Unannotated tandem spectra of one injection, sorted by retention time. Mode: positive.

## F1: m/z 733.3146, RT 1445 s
strong (>30%): 339.0120 357.0740 453.0906
medium (5-30%): 172.8743 340.1908 350.1639 355.1418 358.2375 378.1819 406.2427 435.1977 454.0163 591.1615 635.1318 715.1277 731.2659 733.3051
weak (<5%): 155.0064 196.9605 211.1072 337.2708 349.0803 592.3194 716.1382

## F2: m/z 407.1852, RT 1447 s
strong (>30%): 360.1652
medium (5-30%): 361.1137
weak (<5%): 362.1767 391.1858

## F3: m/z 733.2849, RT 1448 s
strong (>30%): 357.1180 453.0574
medium (5-30%): 173.0541 339.0903 340.1869 350.1513 355.0693 358.1198 378.2025 406.2080 435.0772 454.1852 591.2650 635.1025 715.1954 731.3749
weak (<5%): 154.9369 183.1234 197.0003 210.9317 436.2661 592.3426 636.2745

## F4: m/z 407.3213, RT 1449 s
strong (>30%): 360.1170
medium (5-30%): 361.1342
weak (<5%): 362.2239 391.1973

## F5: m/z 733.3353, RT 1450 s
strong (>30%): 357.1724 452.9786
medium (5-30%): 173.0211 337.3473 339.1096 340.1943 355.0200 358.2783 378.1874 406.2344 435.1042 454.1595 591.3185 635.0720 715.2450 731.1539
weak (<5%): 182.9442 196.9453 301.0561 350.2596 592.4453 636.0988 714.2438 716.2357

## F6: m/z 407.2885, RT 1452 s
strong (>30%): 360.1418
medium (5-30%): 361.2345
weak (<5%): 362.1402

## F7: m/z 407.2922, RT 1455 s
strong (>30%): 360.2250
medium (5-30%): 361.1664

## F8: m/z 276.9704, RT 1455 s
strong (>30%): 216.9512
medium (5-30%): 149.0769 259.2489

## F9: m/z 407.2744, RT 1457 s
strong (>30%): 360.1798
medium (5-30%): 361.1478
weak (<5%): 362.1760

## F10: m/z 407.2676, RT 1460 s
strong (>30%): 360.2197
medium (5-30%): 361.1702
weak (<5%): 362.1740

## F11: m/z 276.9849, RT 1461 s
strong (>30%): 216.9944
medium (5-30%): 199.0610 259.0806
weak (<5%): 170.1357 257.1499

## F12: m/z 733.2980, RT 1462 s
strong (>30%): 357.1278 453.0928 591.3052 592.3607
medium (5-30%): 339.0593 358.2140 435.1780 454.1957 593.4251
weak (<5%): 340.2125 355.0668 378.2437 406.2708 715.2933 731.1605

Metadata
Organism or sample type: Natranaeroarchaeum aerophilus
Instrument: LTQ XL
This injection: material: archaeal biomass lipid extract; setting: hypersaline lake isolate
Data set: Lipidome of archaea From Hypersaline Lakes2
